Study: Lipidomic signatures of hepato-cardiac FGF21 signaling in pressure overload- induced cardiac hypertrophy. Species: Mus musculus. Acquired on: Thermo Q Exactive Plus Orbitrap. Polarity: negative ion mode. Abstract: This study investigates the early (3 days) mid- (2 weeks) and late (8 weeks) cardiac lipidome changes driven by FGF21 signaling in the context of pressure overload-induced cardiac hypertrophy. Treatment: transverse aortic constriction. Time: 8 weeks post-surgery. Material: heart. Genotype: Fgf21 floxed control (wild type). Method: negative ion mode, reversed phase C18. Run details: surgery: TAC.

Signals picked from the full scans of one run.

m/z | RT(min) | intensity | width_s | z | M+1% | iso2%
561.0368 | 8.07 | 7.8e4 | 28 | - | - | -
163.8883 | 8.07 | 5.9e4 | 28 | - | - | -
939.4698 | 8.08 | 7.4e4 | 9 | 1 | 57 | -
154.9729 | 8.08 | 7.4e4 | 21 | - | - | -
923.4746 | 8.08 | 6.3e4 | 9 | - | - | -
340.8598 | 8.08 | 5.8e4 | 24 | - | - | -
855.5959 | 8.10 | 1.8e5 | 11 | 1 | 45 | -
860.5912 | 8.10 | 1.7e5 | 19 | - | - | -
793.5496 | 8.10 | 7.0e4 | 9 | - | - | -
257.0050 | 8.10 | 6.3e4 | 8 | - | - | -
206.9416 | 8.11 | 2.6e5 | 54 | - | - | -
351.0089 | 8.11 | 8.7e4 | 62 | - | - | -
367.0203 | 8.11 | 6.7e4 | 15 | - | - | -
166.0861 | 8.11 | 6.6e4 | 29 | - | - | -
423.0084 | 8.11 | 6.1e4 | 16 | - | - | -
164.9956 | 8.11 | 5.9e4 | 30 | - | - | -
850.5610 | 8.12 | 2.7e5 | 13 | - | - | -
763.6042 | 8.12 | 1.0e5 | 30 | - | - | -
621.0378 | 8.12 | 6.6e4 | 19 | - | - | -
207.0042 | 8.12 | 6.5e4 | 31 | - | - | -
154.9912 | 8.12 | 6.0e4 | 26 | - | - | -
164.8942 | 8.14 | 3.5e5 | 13 | - | - | -
158.8848 | 8.14 | 2.8e5 | 23 | - | - | -
843.5933 | 8.14 | 1.4e5 | 31 | 1 | 55 | -
298.1565 | 8.14 | 8.5e4 | 14 | - | - | -
365.0246 | 8.14 | 7.8e4 | 67 | - | - | -
219.0043 | 8.14 | 6.8e4 | 72 | - | - | -
535.0216 | 8.14 | 6.0e4 | 24 | - | - | -
291.0073 | 8.15 | 1.0e5 | 37 | - | - | -
741.5932 | 8.15 | 7.2e4 | 5 | - | - | -
1458.0908 | 8.16 | 1.1e5 | 9 | - | - | -
161.8882 | 8.16 | 1.0e5 | 26 | - | - | -
866.5922 | 8.16 | 6.7e4 | 8 | - | - | -
297.0167 | 8.16 | 6.5e4 | 23 | - | - | -
206.9719 | 8.16 | 6.0e4 | 23 | - | - | -
295.0011 | 8.16 | 5.8e4 | 6 | - | - | -
918.5545 | 8.18 | 3.4e5 | 14 | 1 | 53 | 19
203.9401 | 8.18 | 2.5e5 | 54 | - | - | -
838.5609 | 8.18 | 2.2e5 | 14 | - | - | -
863.5656 | 8.18 | 1.3e5 | 23 | - | - | -
798.4399 | 8.18 | 1.3e5 | 6 | 1 | 59 | -
847.4419 | 8.18 | 1.3e5 | 8 | 1 | 47 | -
851.5642 | 8.18 | 1.2e5 | 13 | - | - | -
193.9257 | 8.18 | 1.1e5 | 27 | - | - | -
955.5090 | 8.18 | 7.4e4 | 11 | - | - | -
257.0050 | 8.18 | 7.3e4 | 9 | - | - | -
953.5063 | 8.19 | 3.0e5 | 15 | - | - | -
200.9391 | 8.19 | 2.6e5 | 49 | - | - | -
872.5645 | 8.19 | 1.5e5 | 15 | 1 | 59 | -
842.5925 | 8.19 | 9.4e4 | 12 | - | - | -
796.5459 | 8.19 | 9.2e4 | 11 | - | - | -
730.5313 | 8.19 | 7.4e4 | 8 | - | - | -
519.0266 | 8.19 | 7.2e4 | 35 | - | - | -
822.5697 | 8.20 | 1.5e5 | 14 | 1 | 31 | -
281.2487 | 8.20 | 8.8e4 | 11 | - | - | -
230.9311 | 8.20 | 8.8e4 | 28 | - | - | -
1459.0941 | 8.20 | 7.9e4 | 11 | - | - | -
236.9952 | 8.20 | 6.9e4 | 27 | - | - | -
159.9776 | 8.20 | 6.6e4 | 28 | - | - | -
952.5076 | 8.21 | 2.3e5 | 14 | - | - | -
164.8879 | 8.21 | 1.5e5 | 25 | - | - | -
839.5639 | 8.21 | 1.1e5 | 14 | - | - | -
383.0152 | 8.21 | 8.9e4 | 13 | - | - | -
826.5612 | 8.21 | 7.0e4 | 30 | - | - | -
429.0368 | 8.21 | 6.4e4 | 8 | - | - | -
373.0111 | 8.21 | 6.3e4 | 17 | - | - | -
205.0086 | 8.21 | 6.1e4 | 35 | - | - | -
433.0119 | 8.22 | 8.5e4 | 25 | - | - | -
238.9319 | 8.22 | 6.7e4 | 28 | - | - | -
234.9995 | 8.22 | 6.6e4 | 36 | - | - | -
821.5665 | 8.24 | 3.3e5 | 15 | - | - | -
954.5078 | 8.24 | 1.7e5 | 15 | - | - | -
273.0168 | 8.24 | 8.6e4 | 33 | - | - | -
1087.7396 | 8.24 | 7.2e4 | 6 | - | - | -
174.8868 | 8.24 | 6.1e4 | 8 | - | - | -
864.5695 | 8.24 | 6.0e4 | 18 | - | - | -
156.9797 | 8.25 | 9.0e4 | 35 | - | - | -
511.0398 | 8.25 | 7.9e4 | 15 | - | - | -
483.0452 | 8.25 | 6.8e4 | 4 | - | - | -
172.0967 | 8.26 | 3.2e5 | 14 | - | - | -
827.6284 | 8.26 | 1.5e5 | 11 | 1 | 44 | -
241.0101 | 8.26 | 9.4e4 | 31 | - | - | -
162.9976 | 8.26 | 7.8e4 | 39 | - | - | -
220.9836 | 8.26 | 6.7e4 | 31 | - | - | -
527.0151 | 8.26 | 6.0e4 | 4 | - | - | -
675.0467 | 8.26 | 5.9e4 | 22 | - | - | -
521.0445 | 8.26 | 5.8e4 | 5 | - | - | -
551.0334 | 8.27 | 7.2e4 | 32 | - | - | -
451.0391 | 8.27 | 7.1e4 | 31 | - | - | -
353.0246 | 8.27 | 6.5e4 | 31 | - | - | -
230.9874 | 8.27 | 6.1e4 | 7 | - | - | -
212.9972 | 8.27 | 6.1e4 | 14 | - | - | -
909.4591 | 8.28 | 1.0e5 | 6 | - | - | -
745.5388 | 8.28 | 7.3e4 | 12 | - | - | -
403.0215 | 8.28 | 6.6e4 | 14 | - | - | -
809.5543 | 8.28 | 6.2e4 | 4 | - | - | -
862.5611 | 8.30 | 8.7e4 | 15 | - | - | -
599.5009 | 8.31 | 3.0e5 | 7 | 1 | 41 | -
762.6006 | 8.31 | 1.8e5 | 32 | - | - | -
178.8568 | 8.31 | 1.0e5 | 8 | - | - | -
861.4574 | 8.31 | 9.1e4 | 8 | - | - | -
696.4883 | 8.31 | 7.7e4 | 6 | - | - | -
210.8476 | 8.32 | 8.2e4 | 4 | - | - | -
487.0204 | 8.32 | 7.5e4 | 36 | - | - | -
349.0129 | 8.32 | 6.7e4 | 12 | - | - | -
938.4105 | 8.32 | 6.1e4 | 7 | - | - | -
968.5689 | 8.34 | 1.3e5 | 9 | 1 | 71 | -
178.8576 | 8.36 | 2.7e5 | 3 | - | - | -
177.8588 | 8.36 | 2.2e5 | 8 | - | - | -
860.4544 | 8.36 | 1.7e5 | 7 | - | - | -
182.8554 | 8.36 | 1.5e5 | 5 | - | - | -
182.8605 | 8.36 | 1.3e5 | 12 | - | - | -
1003.5216 | 8.36 | 1.3e5 | 9 | - | - | -
210.8478 | 8.36 | 1.1e5 | 8 | - | - | -
206.8499 | 8.36 | 1.0e5 | 7 | - | - | -
845.5681 | 8.36 | 8.7e4 | 8 | - | - | -
150.8882 | 8.36 | 8.3e4 | 13 | - | - | -
245.0041 | 8.36 | 7.5e4 | 14 | - | - | -
609.0386 | 8.36 | 7.4e4 | 10 | - | - | -
463.0223 | 8.36 | 6.8e4 | 8 | - | - | -
597.0553 | 8.36 | 6.8e4 | 37 | - | - | -
285.0004 | 8.36 | 6.7e4 | 10 | - | - | -
195.0065 | 8.36 | 6.5e4 | 6 | - | - | -
623.0537 | 8.36 | 6.5e4 | 33 | - | - | -
481.3325 | 8.36 | 5.9e4 | 5 | - | - | -
871.5828 | 8.37 | 1.5e5 | 9 | 1 | 86 | -
808.5504 | 8.37 | 1.1e5 | 14 | - | - | -
401.0061 | 8.37 | 9.0e4 | 10 | - | - | -
395.0350 | 8.37 | 9.0e4 | 9 | - | - | -
413.0256 | 8.37 | 8.5e4 | 8 | - | - | -
499.0042 | 8.37 | 6.4e4 | 7 | - | - | -
170.9898 | 8.37 | 5.9e4 | 6 | - | - | -
709.6469 | 8.37 | 5.8e4 | 12 | - | - | -
307.0022 | 8.37 | 5.8e4 | 20 | - | - | -
824.4538 | 8.38 | 1.3e5 | 6 | - | - | -
859.5301 | 8.38 | 1.1e5 | 6 | - | - | -
381.0197 | 8.38 | 9.4e4 | 12 | - | - | -
299.0160 | 8.38 | 9.0e4 | 7 | - | - | -
767.5438 | 8.38 | 8.9e4 | 13 | - | - | -
179.8559 | 8.38 | 7.2e4 | 11 | - | - | -
605.0433 | 8.38 | 6.9e4 | 12 | - | - | -
559.0407 | 8.38 | 6.1e4 | 8 | - | - | -
214.8506 | 8.39 | 1.1e5 | 5 | - | - | -
180.8547 | 8.39 | 9.4e4 | 7 | - | - | -
267.0097 | 8.39 | 8.3e4 | 11 | - | - | -
495.0286 | 8.39 | 6.6e4 | 7 | - | - | -
481.0130 | 8.39 | 6.1e4 | 4 | - | - | -
844.5639 | 8.40 | 1.2e5 | 9 | - | - | -
1004.5233 | 8.40 | 7.0e4 | 7 | - | - | -
477.0376 | 8.40 | 6.9e4 | 6 | - | - | -
182.9864 | 8.40 | 6.7e4 | 32 | - | - | -
908.4658 | 8.41 | 1.5e5 | 14 | - | - | -
399.0106 | 8.41 | 7.8e4 | 13 | - | - | -
597.0185 | 8.41 | 6.1e4 | 17 | - | - | -
397.0307 | 8.41 | 5.9e4 | 34 | - | - | -
363.0293 | 8.42 | 8.0e4 | 14 | - | - | -
913.5821 | 8.43 | 1.4e5 | 8 | - | - | -
789.8141 | 8.43 | 9.8e4 | 7 | - | - | -
317.0063 | 8.43 | 9.0e4 | 13 | - | - | -
180.9882 | 8.43 | 6.7e4 | 40 | - | - | -
972.4287 | 8.44 | 1.3e5 | 8 | - | - | -
834.5661 | 8.45 | 2.0e5 | 4 | - | - | -
298.1562 | 8.45 | 1.3e5 | 15 | - | - | -
214.8456 | 8.45 | 8.2e4 | 9 | - | - | -
859.5327 | 8.47 | 1.1e5 | 6 | - | - | -
311.1642 | 8.47 | 9.5e4 | 5 | - | - | -
235.0028 | 8.47 | 7.2e4 | 7 | - | - | -
804.5553 | 8.48 | 1.6e5 | 8 | - | - | -
791.2675 | 8.49 | 1.9e5 | 10 | - | - | -
246.8235 | 8.49 | 1.1e5 | 7 | - | - | -
349.0130 | 8.49 | 9.9e4 | 16 | - | - | -
776.5611 | 8.50 | 1.5e5 | 9 | - | - | -
795.5538 | 8.51 | 2.8e5 | 9 | - | - | -
327.2329 | 8.51 | 2.3e5 | 6 | - | - | -
789.8089 | 8.51 | 2.0e5 | 7 | - | - | -
621.0365 | 8.51 | 6.8e4 | 8 | - | - | -
938.4708 | 8.52 | 2.3e5 | 18 | - | - | -
858.5272 | 8.52 | 2.0e5 | 15 | - | - | -
889.4746 | 8.54 | 3.0e5 | 10 | - | - | -
820.5665 | 8.54 | 1.3e5 | 8 | - | - | -
820.5874 | 8.54 | 1.0e5 | 5 | - | - | -
726.5356 | 8.55 | 1.2e5 | 5 | - | - | -
178.8574 | 8.56 | 2.9e5 | 4 | - | - | -
182.8604 | 8.56 | 1.9e5 | 7 | - | - | -
283.2641 | 8.56 | 1.7e5 | 13 | - | - | -
481.0127 | 8.56 | 1.0e5 | 5 | - | - | -
846.5506 | 8.57 | 1.9e5 | 5 | - | - | -
210.8474 | 8.57 | 1.2e5 | 4 | - | - | -
206.8498 | 8.57 | 1.0e5 | 11 | - | - | -
293.1791 | 8.57 | 9.8e4 | 5 | - | - | -
222.9990 | 8.57 | 9.2e4 | 5 | - | - | -
577.0318 | 8.57 | 7.7e4 | 18 | - | - | -
309.1746 | 8.57 | 6.1e4 | 24 | - | - | -
158.8916 | 8.59 | 1.9e5 | 7 | - | - | -
243.8239 | 8.59 | 1.5e5 | 7 | - | - | -
916.4806 | 8.59 | 1.1e5 | 3 | - | - | -
311.1635 | 8.59 | 1.1e5 | 16 | - | - | -
726.6452 | 8.59 | 1.0e5 | 6 | - | - | -
201.8580 | 8.59 | 9.1e4 | 12 | - | - | -
180.8584 | 8.60 | 3.9e5 | 6 | - | - | -
177.8588 | 8.60 | 2.4e5 | 6 | - | - | -
174.8597 | 8.60 | 2.1e5 | 10 | - | - | -
212.8485 | 8.60 | 1.9e5 | 6 | - | - | -
176.8583 | 8.60 | 1.4e5 | 5 | - | - | -
182.8554 | 8.60 | 1.2e5 | 10 | - | - | -
214.8506 | 8.60 | 9.8e4 | 15 | - | - | -
180.8547 | 8.60 | 9.3e4 | 9 | - | - | -
700.5299 | 8.60 | 9.2e4 | 5 | - | - | -
399.0102 | 8.60 | 7.6e4 | 5 | - | - | -
665.0441 | 8.60 | 7.3e4 | 13 | - | - | -
509.0440 | 8.60 | 7.1e4 | 3 | - | - | -
859.5308 | 8.60 | 6.7e4 | 8 | - | - | -
209.8489 | 8.61 | 1.7e5 | 21 | - | - | -
179.8589 | 8.61 | 1.5e5 | 16 | - | - | -
179.8558 | 8.61 | 9.1e4 | 8 | - | - | -
415.0215 | 8.61 | 8.5e4 | 28 | - | - | -
330.8575 | 8.61 | 7.2e4 | 5 | - | - | -
698.5140 | 8.61 | 6.7e4 | 11 | - | - | -
161.9124 | 8.61 | 6.2e4 | 5 | - | - | -
244.8228 | 8.63 | 1.3e5 | 6 | - | - | -
336.8560 | 8.63 | 1.1e5 | 8 | - | - | -
848.4552 | 8.63 | 7.6e4 | 5 | - | - | -
871.5828 | 8.63 | 6.4e4 | 5 | - | - | -
211.8492 | 8.63 | 5.9e4 | 4 | - | - | -
774.5454 | 8.65 | 2.7e5 | 8 | - | - | -
736.5300 | 8.65 | 2.3e5 | 10 | 1 | 41 | -
246.8236 | 8.65 | 2.0e5 | 8 | - | - | -
240.8249 | 8.65 | 1.1e5 | 8 | - | - | -
248.8257 | 8.65 | 9.0e4 | 7 | - | - | -
245.8242 | 8.65 | 7.2e4 | 5 | - | - | -
368.9995 | 8.65 | 6.7e4 | 29 | - | - | -
541.0310 | 8.65 | 6.7e4 | 22 | - | - | -
334.8558 | 8.65 | 6.3e4 | 4 | - | - | -
709.6471 | 8.65 | 6.2e4 | 11 | - | - | -
204.8781 | 8.65 | 5.9e4 | 6 | - | - | -
315.0077 | 8.65 | 5.9e4 | 5 | - | - | -
690.5086 | 8.66 | 3.2e5 | 7 | 1 | 46 | -
242.9056 | 8.66 | 1.2e5 | 7 | - | - | -
819.5759 | 8.66 | 1.0e5 | 8 | - | - | -
291.0073 | 8.66 | 9.4e4 | 28 | - | - | -
199.8502 | 8.66 | 6.8e4 | 6 | - | - | -
551.0334 | 8.66 | 6.6e4 | 61 | - | - | -
230.9879 | 8.66 | 6.4e4 | 8 | - | - | -
839.6194 | 8.68 | 1.0e5 | 9 | - | - | -
212.9101 | 8.68 | 5.9e4 | 5 | - | - | -
789.6142 | 8.69 | 8.4e4 | 7 | - | - | -
365.0247 | 8.69 | 6.4e4 | 57 | - | - | -
219.0044 | 8.69 | 5.8e4 | 26 | - | - | -
859.5881 | 8.70 | 3.7e5 | 10 | - | - | -
608.5266 | 8.70 | 2.9e5 | 7 | 1 | 37 | -
850.5615 | 8.70 | 8.7e4 | 25 | - | - | -
625.5169 | 8.70 | 5.9e4 | 6 | - | - | -
762.5450 | 8.72 | 1.8e5 | 10 | 1 | 50 | -
353.0246 | 8.72 | 7.5e4 | 53 | - | - | -
180.9884 | 8.72 | 7.2e4 | 57 | - | - | -
451.0392 | 8.72 | 7.0e4 | 58 | - | - | -
257.0049 | 8.72 | 6.4e4 | 33 | - | - | -
251.1401 | 8.72 | 6.1e4 | 30 | - | - | -
209.0036 | 8.72 | 6.0e4 | 28 | - | - | -
675.0471 | 8.72 | 5.9e4 | 51 | - | - | -
777.6135 | 8.73 | 2.2e5 | 8 | 1 | 54 | -
479.0337 | 8.73 | 7.0e4 | 52 | - | - | -
726.5459 | 8.73 | 6.9e4 | 9 | - | - | -
319.0024 | 8.73 | 6.2e4 | 23 | - | - | -
397.0312 | 8.73 | 5.9e4 | 29 | - | - | -
226.9941 | 8.74 | 7.1e4 | 30 | - | - | -
511.0399 | 8.74 | 6.5e4 | 27 | - | - | -
161.8844 | 8.75 | 3.7e5 | 12 | - | - | -
192.8894 | 8.75 | 2.4e5 | 13 | - | - | -
206.9417 | 8.75 | 2.2e5 | 23 | - | - | -
501.0364 | 8.75 | 6.2e4 | 56 | - | - | -
395.0153 | 8.75 | 5.9e4 | 6 | - | - | -
164.8943 | 8.77 | 3.4e5 | 10 | - | - | -
838.5970 | 8.77 | 9.4e4 | 12 | 1 | 58 | -
234.9291 | 8.77 | 9.0e4 | 21 | - | - | -
981.5255 | 8.77 | 8.5e4 | 15 | - | - | -
180.9724 | 8.77 | 8.2e4 | 18 | - | - | -
433.0118 | 8.77 | 7.6e4 | 28 | - | - | -
946.5748 | 8.77 | 6.3e4 | 12 | - | - | -
569.0244 | 8.77 | 6.1e4 | 34 | - | - | -
834.6043 | 8.78 | 2.2e5 | 11 | - | - | -
203.9402 | 8.78 | 2.2e5 | 23 | - | - | -
821.5675 | 8.78 | 1.1e5 | 12 | - | - | -
161.8883 | 8.78 | 8.0e4 | 22 | - | - | -
233.9303 | 8.78 | 7.9e4 | 22 | - | - | -
899.5832 | 8.79 | 7.4e4 | 15 | - | - | -
196.8780 | 8.79 | 6.4e4 | 20 | - | - | -
746.5141 | 8.79 | 5.8e4 | 28 | - | - | -
198.9409 | 8.80 | 3.4e5 | 25 | - | - | -
200.9392 | 8.80 | 2.4e5 | 21 | - | - | -
341.0041 | 8.80 | 7.9e4 | 26 | - | - | -
279.2331 | 8.80 | 6.5e4 | 12 | - | - | -
172.8886 | 8.81 | 8.3e4 | 15 | - | - | -
401.0060 | 8.81 | 6.6e4 | 81 | - | - | -
180.8894 | 8.81 | 6.1e4 | 23 | - | - | -
847.5825 | 8.82 | 2.7e5 | 15 | 1 | 57 | 17
944.5698 | 8.82 | 2.3e5 | 15 | 1 | 67 | -
820.5645 | 8.82 | 1.9e5 | 13 | - | - | -
725.5329 | 8.82 | 1.8e5 | 9 | - | - | -
778.5406 | 8.82 | 1.5e5 | 10 | 1 | 57 | -
465.0179 | 8.82 | 8.3e4 | 27 | - | - | -
230.9312 | 8.82 | 7.4e4 | 24 | - | - | -
182.9864 | 8.82 | 6.9e4 | 23 | - | - | -
593.0437 | 8.82 | 6.3e4 | 118 | - | - | -
421.0118 | 8.82 | 6.2e4 | 26 | - | - | -
784.5504 | 8.82 | 5.8e4 | 11 | - | - | -
158.8919 | 8.84 | 3.5e5 | 25 | - | - | -
979.5227 | 8.84 | 3.2e5 | 16 | 1 | 53 | -
978.5233 | 8.84 | 1.8e5 | 15 | - | - | -
898.5805 | 8.84 | 1.5e5 | 15 | - | - | -
792.5769 | 8.84 | 1.0e5 | 11 | - | - | -
175.8877 | 8.84 | 8.2e4 | 27 | - | - | -
154.9729 | 8.84 | 7.8e4 | 16 | - | - | -
171.0188 | 8.84 | 7.7e4 | 21 | - | - | -
369.0360 | 8.84 | 6.7e4 | 16 | - | - | -
224.9951 | 8.84 | 6.2e4 | 103 | - | - | -
401.0425 | 8.84 | 6.1e4 | 25 | - | - | -
220.9837 | 8.84 | 6.0e4 | 29 | - | - | -
243.0773 | 8.85 | 1.1e5 | 125 | - | - | -
719.5341 | 8.85 | 7.4e4 | 7 | - | - | -
853.6442 | 8.85 | 6.4e4 | 12 | - | - | -
235.1449 | 8.85 | 5.9e4 | 51 | - | - | -
201.9400 | 8.86 | 4.0e5 | 22 | - | - | -
337.0297 | 8.86 | 7.3e4 | 31 | - | - | -
423.0084 | 8.86 | 6.2e4 | 24 | - | - | -
754.5400 | 8.87 | 6.1e4 | 9 | - | - | -
206.9719 | 8.87 | 5.7e4 | 15 | - | - | -
236.9299 | 8.88 | 1.5e5 | 19 | - | - | -
865.4529 | 8.88 | 6.9e4 | 10 | - | - | -
224.8797 | 8.90 | 1.3e5 | 26 | - | - | -
164.8879 | 8.90 | 1.2e5 | 23 | - | - | -
387.0268 | 8.90 | 7.9e4 | 30 | - | - | -
742.6326 | 8.90 | 7.9e4 | 24 | - | - | -
307.0022 | 8.91 | 6.4e4 | 13 | - | - | -
795.5749 | 8.91 | 5.8e4 | 15 | - | - | -
342.8556 | 8.94 | 9.3e4 | 19 | - | - | -
341.8579 | 8.94 | 8.0e4 | 18 | - | - | -
230.9877 | 8.94 | 7.3e4 | 22 | - | - | -
323.0137 | 8.96 | 1.1e5 | 25 | - | - | -
234.9996 | 8.96 | 6.6e4 | 53 | - | - | -
212.9101 | 8.96 | 6.2e4 | 6 | - | - | -
751.5486 | 8.96 | 5.9e4 | 15 | - | - | -
399.0267 | 8.96 | 5.8e4 | 18 | - | - | -
178.8562 | 8.97 | 9.8e4 | 12 | - | - | -
273.0168 | 8.97 | 9.6e4 | 15 | - | - | -
395.0150 | 8.97 | 6.7e4 | 9 | - | - | -
455.0145 | 8.97 | 6.6e4 | 24 | - | - | -
210.8466 | 8.98 | 9.5e4 | 11 | - | - | -
172.0968 | 9.00 | 3.8e5 | 27 | - | - | -
246.8236 | 9.00 | 2.7e5 | 4 | - | - | -
750.5456 | 9.00 | 1.4e5 | 11 | - | - | -
339.0085 | 9.00 | 7.8e4 | 28 | - | - | -
212.9973 | 9.00 | 7.4e4 | 62 | - | - | -
248.9990 | 9.00 | 6.3e4 | 9 | - | - | -
391.0025 | 9.00 | 6.0e4 | 235 | - | - | -
589.0316 | 9.00 | 5.9e4 | 27 | - | - | -
176.8580 | 9.01 | 1.8e5 | 4 | - | - | -
417.0174 | 9.01 | 8.0e4 | 28 | - | - | -
235.1085 | 9.01 | 8.0e4 | 73 | - | - | -
579.0277 | 9.01 | 7.9e4 | 44 | - | - | -
395.0354 | 9.01 | 6.7e4 | 16 | - | - | -
1044.8577 | 9.01 | 6.4e4 | 10 | - | - | -
905.4409 | 9.01 | 6.2e4 | 5 | - | - | -
661.0315 | 9.01 | 6.1e4 | 21 | - | - | -
533.0426 | 9.01 | 5.9e4 | 23 | - | - | -
152.9956 | 9.02 | 6.9e4 | 53 | - | - | -
485.0249 | 9.02 | 6.8e4 | 7 | - | - | -
535.0227 | 9.02 | 6.1e4 | 10 | - | - | -
565.0491 | 9.02 | 5.9e4 | 37 | - | - | -
264.9908 | 9.02 | 5.8e4 | 20 | - | - | -
230.9881 | 9.04 | 8.5e4 | 11 | - | - | -
445.0321 | 9.04 | 6.9e4 | 18 | - | - | -
453.0184 | 9.04 | 6.0e4 | 35 | - | - | -
182.8555 | 9.06 | 1.8e5 | 16 | - | - | -
211.8492 | 9.06 | 1.3e5 | 17 | - | - | -
615.0465 | 9.06 | 6.8e4 | 32 | - | - | -
463.0225 | 9.06 | 6.6e4 | 39 | - | - | -
653.0446 | 9.06 | 6.4e4 | 19 | - | - | -
483.0456 | 9.06 | 6.1e4 | 17 | - | - | -
673.0513 | 9.06 | 5.8e4 | 18 | - | - | -
335.0139 | 9.06 | 5.8e4 | 31 | - | - | -
882.4604 | 9.07 | 3.0e5 | 9 | 1 | 50 | -
762.5458 | 9.07 | 2.8e5 | 8 | - | - | -
381.0198 | 9.07 | 9.1e4 | 15 | - | - | -
829.5358 | 9.07 | 7.3e4 | 10 | - | - | -
483.0090 | 9.07 | 6.6e4 | 34 | - | - | -
481.0131 | 9.07 | 6.3e4 | 11 | - | - | -
549.0378 | 9.07 | 6.0e4 | 13 | - | - | -
651.0483 | 9.07 | 5.8e4 | 20 | - | - | -
864.4705 | 9.08 | 2.6e5 | 9 | 1 | 41 | -
180.8549 | 9.08 | 1.2e5 | 15 | - | - | -
317.0068 | 9.08 | 7.0e4 | 12 | - | - | -
665.0440 | 9.08 | 6.4e4 | 25 | - | - | -
729.0568 | 9.08 | 6.3e4 | 17 | - | - | -
158.8918 | 9.09 | 2.0e5 | 6 | - | - | -
262.9950 | 9.09 | 8.6e4 | 20 | - | - | -
399.0103 | 9.09 | 6.8e4 | 7 | - | - | -
403.0214 | 9.09 | 6.8e4 | 55 | - | - | -
209.8490 | 9.10 | 2.3e5 | 15 | - | - | -
178.8577 | 9.12 | 3.9e5 | 15 | - | - | -
